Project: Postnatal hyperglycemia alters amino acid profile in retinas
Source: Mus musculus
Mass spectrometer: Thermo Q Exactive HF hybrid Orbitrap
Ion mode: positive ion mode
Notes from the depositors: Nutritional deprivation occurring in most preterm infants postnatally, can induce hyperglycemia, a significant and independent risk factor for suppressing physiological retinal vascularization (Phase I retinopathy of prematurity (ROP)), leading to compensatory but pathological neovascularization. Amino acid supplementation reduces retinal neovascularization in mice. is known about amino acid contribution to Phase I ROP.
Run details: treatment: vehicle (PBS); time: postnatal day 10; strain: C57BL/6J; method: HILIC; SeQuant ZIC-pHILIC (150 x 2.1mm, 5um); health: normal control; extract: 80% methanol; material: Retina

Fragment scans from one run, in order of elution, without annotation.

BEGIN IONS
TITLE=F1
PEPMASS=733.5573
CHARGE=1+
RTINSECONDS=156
733.5573 80
185.0768 15
184.0732 100
126.0036 1
125.0000 21
104.1076 2
98.9846 14
87.1003 4
86.0970 28
72.0768 1
71.0736 10
60.0815 7
56.0503 2
END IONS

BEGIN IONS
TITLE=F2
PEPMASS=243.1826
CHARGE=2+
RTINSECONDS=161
424.3058 7
345.2378 13
302.1965 43
243.1833 100
202.1065 6
193.1386 48
123.1171 25
102.0918 85
85.0653 6
84.0815 17
81.0705 21
67.0549 6
62.0608 13
57.0707 8
END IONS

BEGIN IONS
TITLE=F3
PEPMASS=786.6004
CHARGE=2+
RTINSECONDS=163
786.6004 71
699.5004 1
185.0767 1
184.0732 100
125.0000 19
104.1074 2
98.9846 11
86.0970 27
71.0736 8
60.0815 6
56.0501 2
END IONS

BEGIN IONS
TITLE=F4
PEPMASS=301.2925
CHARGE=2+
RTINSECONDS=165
301.2927 67
284.2667 12
214.2249 21
214.0945 26
213.0914 9
119.0496 5
95.0861 4
91.0548 12
89.0794 4
88.0763 17
67.0549 4
63.0640 9
62.0608 100
57.0705 7
END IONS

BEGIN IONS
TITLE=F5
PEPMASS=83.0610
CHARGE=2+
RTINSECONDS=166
85.1129 41
83.0609 91
55.0551 100
53.7057 38
51.3818 41
51.2906 41
END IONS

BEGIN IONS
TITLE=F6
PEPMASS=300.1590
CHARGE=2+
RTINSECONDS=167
300.1596 100
283.2629 10
213.0909 83
170.0728 4
165.0698 4
152.0622 5
119.0494 20
107.0495 3
91.0548 33
88.0763 62
70.0659 4
65.0393 4
62.0608 71
57.0706 7
END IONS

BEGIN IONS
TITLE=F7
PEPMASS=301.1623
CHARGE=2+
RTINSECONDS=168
301.1631 100
284.2675 5
218.4367 7
214.0943 66
213.0911 23
120.0526 8
119.0495 12
92.0581 12
91.0548 20
89.0795 13
88.0763 51
63.0641 7
62.0608 49
57.0705 4
END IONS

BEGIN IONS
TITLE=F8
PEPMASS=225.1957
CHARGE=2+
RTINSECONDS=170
225.1959 100
143.1177 2
100.1125 22
83.0861 6
61.0404 8
55.0550 9
END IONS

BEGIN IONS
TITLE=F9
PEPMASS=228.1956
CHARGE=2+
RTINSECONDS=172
228.1970 31
214.9819 73
211.1698 22
193.1587 55
175.1482 97
109.1017 56
97.1016 32
95.0861 100
83.0860 42
81.0706 55
79.0548 23
69.0707 30
67.0550 63
55.0550 58
END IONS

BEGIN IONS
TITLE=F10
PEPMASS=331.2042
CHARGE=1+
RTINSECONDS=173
331.2089 100
314.1790 9
301.1681 3
286.1827 6
285.1983 3
268.1726 9
251.1465 6
210.1853 40
158.0963 4
97.0109 3
81.0702 3
67.0549 4
58.9956 4
55.0549 4
END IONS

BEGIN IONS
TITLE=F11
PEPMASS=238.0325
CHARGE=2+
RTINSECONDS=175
220.0887 49
207.0571 51
189.0466 3
179.0622 30
165.0103 4
163.0309 7
154.0778 3
153.0699 3
152.0261 6
129.0701 3
128.0622 6
125.0154 100
116.0623 4
67.0550 4
END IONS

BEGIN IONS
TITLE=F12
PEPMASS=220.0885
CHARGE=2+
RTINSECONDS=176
220.0886 100
163.0310 6
157.0892 2
155.0606 2
154.0777 2
153.0700 3
152.0619 2
152.0263 3
149.0153 4
141.0697 3
130.0322 12
128.0623 7
125.0154 7
86.0065 6
END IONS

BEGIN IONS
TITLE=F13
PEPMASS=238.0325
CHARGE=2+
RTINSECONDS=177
220.0886 47
207.0570 50
179.0621 30
165.0103 4
163.0310 7
154.0777 3
153.0697 3
152.0262 6
129.0700 4
128.0622 6
125.0154 100
116.0623 4
115.0545 3
67.0549 5
END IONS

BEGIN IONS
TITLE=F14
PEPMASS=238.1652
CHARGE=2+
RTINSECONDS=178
220.0887 54
207.0571 54
189.0467 4
179.0621 36
165.0103 4
163.0310 8
154.0776 3
152.0262 6
129.0700 3
128.0622 6
125.0154 100
116.0623 3
115.0547 3
67.0549 4
END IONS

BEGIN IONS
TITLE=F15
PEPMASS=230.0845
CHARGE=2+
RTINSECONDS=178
230.0847 100
214.9273 4
148.1119 9
134.0966 6
133.0888 6
131.0357 4
130.0323 4
121.0889 49
120.0811 6
106.0656 13
89.0796 12
88.0763 30
86.0064 3
55.0549 3
END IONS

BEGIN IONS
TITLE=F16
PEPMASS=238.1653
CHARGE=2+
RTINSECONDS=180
220.0886 52
207.0570 50
189.0466 4
179.0621 32
165.0102 4
163.0310 7
152.0260 6
129.0699 4
128.0620 6
125.0154 100
116.0623 4
115.0545 3
89.0391 3
67.0549 5
END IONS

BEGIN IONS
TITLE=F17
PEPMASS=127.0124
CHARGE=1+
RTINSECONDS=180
127.0125 100
100.9971 8
90.0469 5
89.0391 17
86.0977 1
85.0511 4
END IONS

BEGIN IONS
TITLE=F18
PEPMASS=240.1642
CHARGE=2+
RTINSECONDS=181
222.0856 45
209.0540 44
191.0436 3
181.0591 27
167.0070 4
165.0279 7
154.0233 5
153.0702 3
129.0701 4
128.0621 6
127.0125 100
116.0625 4
115.0543 3
67.0550 5
END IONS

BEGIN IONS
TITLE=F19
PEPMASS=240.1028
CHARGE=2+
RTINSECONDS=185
222.0856 51
209.0540 53
191.0434 4
181.0591 33
167.0071 3
165.0279 8
154.0230 6
153.0693 3
129.0701 5
128.0623 7
127.0125 100
116.0623 4
89.0391 3
67.0550 5
END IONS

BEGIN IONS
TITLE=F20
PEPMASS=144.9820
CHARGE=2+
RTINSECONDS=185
147.6860 3
144.9821 13
121.9664 100
103.9564 4
88.0218 4
73.6460 3
62.9298 59
61.0623 3
58.0934 3
51.0034 3
END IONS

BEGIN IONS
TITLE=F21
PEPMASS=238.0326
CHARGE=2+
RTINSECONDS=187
220.0887 47
207.0571 47
189.0469 3
179.0621 29
165.0102 4
163.0310 6
154.0777 3
152.0260 5
129.0701 4
128.0622 7
125.0154 100
116.0625 4
115.0547 3
67.0549 4
END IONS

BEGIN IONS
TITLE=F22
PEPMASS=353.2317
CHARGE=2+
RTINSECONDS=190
353.2328 100
335.2210 55
317.2112 95
299.2015 18
189.1637 33
181.0859 36
129.0547 46
111.0445 65
101.0602 55
93.0707 18
91.0547 32
83.0498 39
71.0861 17
55.0550 73
END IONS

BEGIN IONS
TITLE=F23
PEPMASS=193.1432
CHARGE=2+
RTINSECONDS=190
204.5075 2
157.3651 2
157.0833 2
117.0910 5
116.7251 2
100.5328 3
89.6246 2
59.0499 100
57.5443 2
57.0341 7
END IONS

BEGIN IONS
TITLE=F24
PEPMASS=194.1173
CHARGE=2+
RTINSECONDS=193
194.1164 8
177.1105 3
157.0803 2
148.1123 4
107.0496 100
105.0702 3
95.0495 2
91.0551 2
88.3602 2
88.0763 31
79.0548 3
72.0812 3
62.0608 5
59.0499 2
END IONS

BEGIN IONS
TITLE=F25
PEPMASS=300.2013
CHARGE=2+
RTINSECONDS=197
283.1749 100
282.2789 24
213.4270 40
213.0934 5
195.1214 4
177.1125 15
133.0862 46
104.8172 4
91.0547 4
89.0603 55
88.3578 4
85.0290 22
62.0609 14
50.0513 4
END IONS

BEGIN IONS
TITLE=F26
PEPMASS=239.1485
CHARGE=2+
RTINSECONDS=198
221.1286 21
221.0923 44
214.3041 8
214.2775 6
212.1283 6
208.0605 36
193.1335 41
180.0655 22
177.1121 7
133.0861 53
126.0187 45
125.0155 39
89.0603 100
56.0502 10
END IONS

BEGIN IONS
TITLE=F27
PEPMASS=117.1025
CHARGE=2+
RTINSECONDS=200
117.1026 25
100.5283 2
100.0762 54
74.0971 100
72.0452 55
71.3650 2
71.0491 3
59.0497 3
50.1162 3
END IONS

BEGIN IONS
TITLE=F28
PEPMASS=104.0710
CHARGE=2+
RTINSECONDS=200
112.5114 25
104.0709 85
100.5279 26
87.0447 40
86.0605 100
73.5154 26
60.0815 27
57.0343 52
55.7062 27
53.8865 25
END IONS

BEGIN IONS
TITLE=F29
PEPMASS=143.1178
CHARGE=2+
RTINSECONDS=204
157.0854 5
143.1179 100
121.0812 4
115.5636 3
83.0862 30
69.9824 4
61.0404 77
55.0550 30
END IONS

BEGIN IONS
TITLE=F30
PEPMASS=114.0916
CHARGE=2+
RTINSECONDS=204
129.2367 2
114.0917 100
97.0653 3
96.0813 7
86.6373 2
86.0715 2
83.1297 2
79.0548 12
78.2367 2
72.0816 2
72.0451 2
69.8100 2
69.0705 11
END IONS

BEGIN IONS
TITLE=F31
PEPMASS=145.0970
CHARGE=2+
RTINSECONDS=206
145.0972 10
121.9666 32
92.3726 4
88.0763 100
70.0658 16
69.8133 4
62.9297 17
END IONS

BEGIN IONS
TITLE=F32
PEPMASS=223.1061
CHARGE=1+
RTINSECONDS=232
223.1058 100
215.1562 2
215.1304 5
166.0480 3
149.0230 2
133.8417 1
121.0883 1
120.0811 1
92.0334 7
89.9245 1
75.0068 1
73.9865 3
64.0022 1
52.9948 1
END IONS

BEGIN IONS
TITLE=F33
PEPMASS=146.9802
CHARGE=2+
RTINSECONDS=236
146.9799 12
133.9261 4
123.9646 100
91.0821 3
85.3825 3
64.9280 53
62.6568 4
57.3318 3
END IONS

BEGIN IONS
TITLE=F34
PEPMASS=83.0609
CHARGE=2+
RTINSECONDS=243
88.3575 33
83.0607 100
73.4329 25
63.0895 29
55.0549 29
END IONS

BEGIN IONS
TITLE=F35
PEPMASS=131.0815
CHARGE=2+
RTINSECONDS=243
131.0818 9
114.0553 4
89.9268 2
88.0763 100
78.2678 2
70.0658 21
70.0293 3
66.2629 2
51.6283 2
END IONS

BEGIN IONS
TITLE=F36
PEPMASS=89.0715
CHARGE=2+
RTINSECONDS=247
89.0716 10
72.0451 100
END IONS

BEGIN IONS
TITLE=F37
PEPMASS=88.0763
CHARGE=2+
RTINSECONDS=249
101.0585 3
100.5297 2
88.0764 100
70.0659 35
60.4203 2
56.5486 3
END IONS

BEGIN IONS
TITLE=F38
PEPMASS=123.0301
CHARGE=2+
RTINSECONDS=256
106.0291 5
96.0449 19
80.0501 100
78.0345 13
53.0393 3
END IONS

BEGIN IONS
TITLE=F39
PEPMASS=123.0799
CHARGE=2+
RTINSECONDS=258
106.0291 5
96.0449 20
80.0501 100
78.0345 14
53.0393 3
END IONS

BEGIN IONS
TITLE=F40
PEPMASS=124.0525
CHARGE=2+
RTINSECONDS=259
107.0325 5
97.0482 22
96.0450 6
81.0534 100
80.0501 27
79.0378 11
78.0345 3
54.0427 4
53.0392 2
END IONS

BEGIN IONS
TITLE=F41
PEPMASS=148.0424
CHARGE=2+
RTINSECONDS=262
148.0424 19
133.8404 19
131.0163 47
115.4083 14
105.0011 31
102.0375 44
86.9904 32
85.0113 52
78.2677 14
76.0222 18
58.9958 100
53.2019 11
52.8816 13
END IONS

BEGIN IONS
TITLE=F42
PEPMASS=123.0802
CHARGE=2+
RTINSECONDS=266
106.0292 5
96.0449 20
80.0501 100
78.0345 12
53.0393 3
END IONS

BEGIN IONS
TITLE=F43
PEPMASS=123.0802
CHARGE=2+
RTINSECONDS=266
106.0291 5
96.0449 19
80.0501 100
78.0345 13
53.0394 3
END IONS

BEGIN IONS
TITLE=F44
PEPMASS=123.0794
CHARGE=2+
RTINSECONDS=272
106.0289 4
96.0448 20
80.0501 100
78.0344 13
53.0393 3
END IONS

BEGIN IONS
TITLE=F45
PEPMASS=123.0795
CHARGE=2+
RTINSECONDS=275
106.0291 5
96.0449 18
80.0501 100
78.0345 15
53.0393 4
END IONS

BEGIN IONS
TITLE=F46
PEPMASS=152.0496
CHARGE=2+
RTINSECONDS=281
152.0492 60
134.0259 54
111.9097 10
108.0105 30
107.7972 8
105.0413 57
101.5877 8
100.5295 7
90.0003 42
87.0180 65
83.7924 8
79.0260 23
72.2315 8
61.0024 100
END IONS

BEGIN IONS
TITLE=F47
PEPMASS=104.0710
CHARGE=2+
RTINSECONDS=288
104.0710 28
100.5335 23
89.6619 19
88.3592 20
86.0605 67
78.8900 22
77.9387 25
69.0869 23
62.0607 100
57.0342 25
54.0909 25
END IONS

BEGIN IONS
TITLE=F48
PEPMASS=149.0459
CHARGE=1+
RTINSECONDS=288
149.0463 49
103.0409 58
86.0144 55
59.9990 54
58.9959 100
END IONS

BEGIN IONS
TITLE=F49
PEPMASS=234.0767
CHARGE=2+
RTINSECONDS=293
234.0772 100
216.1232 12
214.5128 16
214.4863 8
198.1131 14
144.9930 89
112.0736 24
111.5384 3
109.0652 3
99.0802 3
98.0238 3
90.0556 36
81.0704 6
72.0451 4
END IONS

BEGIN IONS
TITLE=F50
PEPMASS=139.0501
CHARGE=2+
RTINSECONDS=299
139.0506 7
123.0473 3
122.8168 3
121.0399 100
108.8495 3
100.5283 3
93.0453 21
72.4548 3
68.4973 3
66.0344 3
55.5998 3
54.2857 3
END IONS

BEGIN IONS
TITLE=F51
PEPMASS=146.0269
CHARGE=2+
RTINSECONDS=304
146.0268 46
121.9660 8
108.4588 5
105.0010 22
100.0219 100
90.1609 4
87.2880 5
86.9905 13
69.0150 4
62.9295 5
58.9958 55
END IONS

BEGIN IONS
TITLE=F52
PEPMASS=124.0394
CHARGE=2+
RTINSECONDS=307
124.0395 100
117.8212 1
107.1613 1
100.2093 1
96.0449 9
86.5944 1
83.0611 3
81.0534 1
80.0501 20
78.0345 6
74.6670 1
60.5633 1
54.9252 1
53.0394 2
END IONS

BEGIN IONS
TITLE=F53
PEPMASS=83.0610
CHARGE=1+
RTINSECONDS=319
83.0610 100
55.4658 34
END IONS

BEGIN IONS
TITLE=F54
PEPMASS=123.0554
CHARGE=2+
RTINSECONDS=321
123.0555 100
100.5296 2
96.0448 10
88.3545 2
80.0502 37
78.0343 2
END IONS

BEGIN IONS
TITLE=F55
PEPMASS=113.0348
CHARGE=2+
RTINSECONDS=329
134.6567 2
119.4478 2
113.0349 100
100.5297 2
96.0085 33
95.0609 6
95.0244 4
89.4928 2
87.1214 1
83.4837 1
70.0294 55
68.0137 2
59.3921 1
51.7904 1
END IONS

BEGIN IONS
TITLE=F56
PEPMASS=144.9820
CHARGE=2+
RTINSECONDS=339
144.9822 10
129.3938 2
121.9664 100
103.9562 3
89.6565 2
88.4223 2
88.3530 2
85.6643 2
83.3686 2
62.9298 54
54.2220 2
51.0560 2
END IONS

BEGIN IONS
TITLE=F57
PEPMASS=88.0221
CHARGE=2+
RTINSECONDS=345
102.2946 2
88.0222 100
71.1538 1
70.0658 6
61.0113 15
58.9958 41
58.1583 2
57.9879 2
56.5677 2
51.7855 2
END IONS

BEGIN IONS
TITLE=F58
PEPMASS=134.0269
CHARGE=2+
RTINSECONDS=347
134.0271 19
105.0007 3
88.0221 100
86.9906 4
76.0223 1
61.0114 3
58.9957 13
END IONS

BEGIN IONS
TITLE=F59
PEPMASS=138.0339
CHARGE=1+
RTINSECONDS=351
138.0344 18
108.0107 3
91.0259 100
90.1233 3
62.0147 4
61.0023 10
END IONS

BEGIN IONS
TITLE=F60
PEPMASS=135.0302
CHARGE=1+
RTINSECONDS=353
135.0305 21
89.0258 100
89.0210 13
88.0796 5
88.0222 39
59.9993 9
58.9957 11
END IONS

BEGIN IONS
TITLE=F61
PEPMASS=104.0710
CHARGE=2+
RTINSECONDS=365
104.0710 47
90.5083 26
86.0606 100
84.6037 25
57.0341 51
56.0513 26
55.3587 26
50.3446 28
END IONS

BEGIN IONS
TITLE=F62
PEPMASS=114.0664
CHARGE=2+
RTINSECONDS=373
133.8503 2
114.0666 100
108.5879 2
86.0719 16
83.1919 2
79.0547 2
72.0449 2
69.0707 2
59.3484 2
53.5813 2
END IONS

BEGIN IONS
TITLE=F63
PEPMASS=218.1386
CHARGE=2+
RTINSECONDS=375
218.1385 64
215.9288 3
159.0652 23
144.1020 2
85.0290 100
84.0814 1
60.0815 15
57.0342 4
END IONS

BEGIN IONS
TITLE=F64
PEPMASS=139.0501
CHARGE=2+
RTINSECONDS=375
139.0502 100
122.0476 3
122.0239 5
115.4054 2
106.0291 14
105.1043 2
96.0449 5
95.0371 4
91.4063 2
79.0423 11
78.0344 2
END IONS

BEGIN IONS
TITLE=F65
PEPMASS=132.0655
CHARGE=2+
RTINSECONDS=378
147.6363 15
133.8216 14
90.0556 100
86.0607 17
86.0063 27
56.4486 13
52.0069 13
END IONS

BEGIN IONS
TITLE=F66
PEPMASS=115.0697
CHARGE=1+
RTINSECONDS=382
115.0704 100
87.0753 11
87.0691 6
86.0722 4
END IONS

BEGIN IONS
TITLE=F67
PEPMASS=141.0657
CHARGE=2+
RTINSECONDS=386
141.0658 16
133.8367 1
112.4182 1
112.0874 2
110.1211 1
95.0609 100
73.1625 1
68.0500 5
58.2415 1
52.9492 1
END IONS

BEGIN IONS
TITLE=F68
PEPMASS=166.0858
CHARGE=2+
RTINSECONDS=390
149.0460 18
142.0609 2
131.0491 3
124.0508 9
120.0810 100
107.0243 3
103.0547 18
96.0561 2
94.0404 2
93.0704 3
91.0548 2
79.0549 2
69.0454 2
55.0300 1
END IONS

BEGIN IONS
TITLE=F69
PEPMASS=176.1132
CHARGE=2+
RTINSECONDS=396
176.1136 7
158.0900 1
140.0791 2
129.1048 100
111.0814 19
100.0939 3
98.0781 2
85.0749 3
END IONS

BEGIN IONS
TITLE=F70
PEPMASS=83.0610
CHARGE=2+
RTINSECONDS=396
83.0609 100
80.6072 29
74.8841 27
70.3120 28
END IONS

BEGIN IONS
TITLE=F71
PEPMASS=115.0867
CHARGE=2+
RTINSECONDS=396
115.0867 18
97.0765 4
87.0750 1
78.2668 1
70.0659 100
62.6567 1
51.2375 1
END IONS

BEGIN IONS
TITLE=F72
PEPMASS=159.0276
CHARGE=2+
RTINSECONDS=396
165.9610 6
159.0276 100
138.2773 5
110.7967 5
104.6257 5
88.4030 4
87.1116 5
85.0291 51
83.4706 4
70.0658 9
62.7943 5
56.5494 5
END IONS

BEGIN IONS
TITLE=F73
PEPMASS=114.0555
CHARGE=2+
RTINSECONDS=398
128.4453 3
104.0822 9
97.0125 4
86.0719 100
72.0451 74
71.0327 5
60.0452 7
55.0187 18
END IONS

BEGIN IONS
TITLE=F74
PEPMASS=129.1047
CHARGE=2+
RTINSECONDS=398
143.2282 2
129.1048 100
111.0815 38
106.3625 2
101.0699 4
100.0940 8
98.0783 4
84.7971 2
78.2674 2
69.8121 2
61.8820 2
57.0528 3
55.8425 2
END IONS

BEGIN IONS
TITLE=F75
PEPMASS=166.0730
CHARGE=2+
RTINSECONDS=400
166.0721 2
149.0593 2
131.0492 3
120.0809 100
107.0494 1
103.0546 17
93.0704 3
91.0548 2
79.0549 2
END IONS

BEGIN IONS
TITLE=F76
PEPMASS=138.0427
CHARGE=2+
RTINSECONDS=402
120.0394 100
111.0390 86
111.0321 14
110.0351 27
95.0439 49
95.0373 15
94.0403 19
93.0283 8
83.0440 20
83.0377 7
82.0405 17
68.0333 10
56.0331 12
55.0298 18
END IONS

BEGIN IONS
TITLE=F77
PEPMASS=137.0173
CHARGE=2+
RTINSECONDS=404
119.0354 94
110.0352 100
94.0405 52
92.0249 7
82.0406 28
67.0298 8
55.0298 24
END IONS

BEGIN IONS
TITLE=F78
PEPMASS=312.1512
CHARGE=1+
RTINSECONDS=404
215.9102 7
176.1135 44
137.0458 100
129.1049 38
123.8892 1
119.0352 3
111.0814 8
110.0353 4
94.0401 2
END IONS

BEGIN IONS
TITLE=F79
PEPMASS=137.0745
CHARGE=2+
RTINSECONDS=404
119.0354 86
110.0352 100
94.0405 53
92.0248 6
82.0406 27
67.0297 10
55.0298 25
END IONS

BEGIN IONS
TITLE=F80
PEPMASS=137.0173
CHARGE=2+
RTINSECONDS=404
119.0355 95
110.0353 100
94.0405 53
92.0247 7
82.0406 29
67.0298 12
55.0299 24
END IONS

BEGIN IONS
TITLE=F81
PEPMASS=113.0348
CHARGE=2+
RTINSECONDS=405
123.3377 1
113.0349 100
109.0552 1
100.9534 1
96.0085 33
95.0246 5
70.0295 50
68.0135 1
62.6586 1
END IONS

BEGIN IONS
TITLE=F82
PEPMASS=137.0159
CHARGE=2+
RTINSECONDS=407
119.0354 98
110.0352 100
94.0405 58
92.0249 8
82.0406 28
67.0297 11
55.0298 24
END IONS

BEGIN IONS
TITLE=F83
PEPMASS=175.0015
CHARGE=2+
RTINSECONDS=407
157.0871 2
139.0758 4
129.1047 10
128.1012 100
122.4327 1
111.0815 3
110.0781 20
99.0903 3
80.1924 1
74.5617 1
72.0815 6
70.8132 1
67.9343 1
61.5824 1
END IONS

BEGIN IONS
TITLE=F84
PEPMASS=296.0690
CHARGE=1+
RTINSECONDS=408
205.7633 2
180.9398 2
160.0317 76
159.0278 100
END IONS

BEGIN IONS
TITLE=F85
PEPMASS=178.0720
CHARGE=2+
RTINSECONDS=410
137.0458 100
129.1046 3
119.0355 7
110.0353 8
94.0404 4
82.0406 2
55.0298 1
END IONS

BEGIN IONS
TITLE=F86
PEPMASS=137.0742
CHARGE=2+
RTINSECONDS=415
119.0355 100
110.0353 100
94.0405 57
92.0249 6
82.0406 27
67.0298 12
55.0298 25
END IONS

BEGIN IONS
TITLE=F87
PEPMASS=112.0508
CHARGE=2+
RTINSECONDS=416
112.0509 100
95.0611 2
95.0245 25
94.0406 4
88.3548 1
69.0455 8
68.8346 1
68.0137 2
67.0299 1
57.8844 1
56.7811 1
END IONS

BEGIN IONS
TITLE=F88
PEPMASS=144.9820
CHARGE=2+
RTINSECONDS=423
146.9525 3
144.9819 9
121.9664 100
115.4024 4
100.5298 4
77.5501 3
63.5750 3
62.9298 55
58.4505 3
END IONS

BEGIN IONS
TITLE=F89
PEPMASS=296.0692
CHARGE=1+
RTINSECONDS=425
276.0706 2
220.1131 2
216.0334 5
216.0077 7
181.8184 2
179.8495 2
160.0319 70
159.0279 100
133.8395 3
END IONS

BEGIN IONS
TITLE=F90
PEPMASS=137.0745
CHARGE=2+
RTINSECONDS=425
119.0355 93
110.0353 100
94.0405 55
92.0249 9
82.0406 29
67.0297 11
55.0298 27
END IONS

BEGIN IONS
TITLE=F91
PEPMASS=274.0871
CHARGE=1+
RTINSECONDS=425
260.0675 2
216.2609 11
161.9648 2
138.0502 65
137.0459 100
133.8429 2
120.0392 3
119.0351 3
111.0388 3
110.0351 5
105.1268 2
95.0440 2
94.0404 3
64.9988 2
END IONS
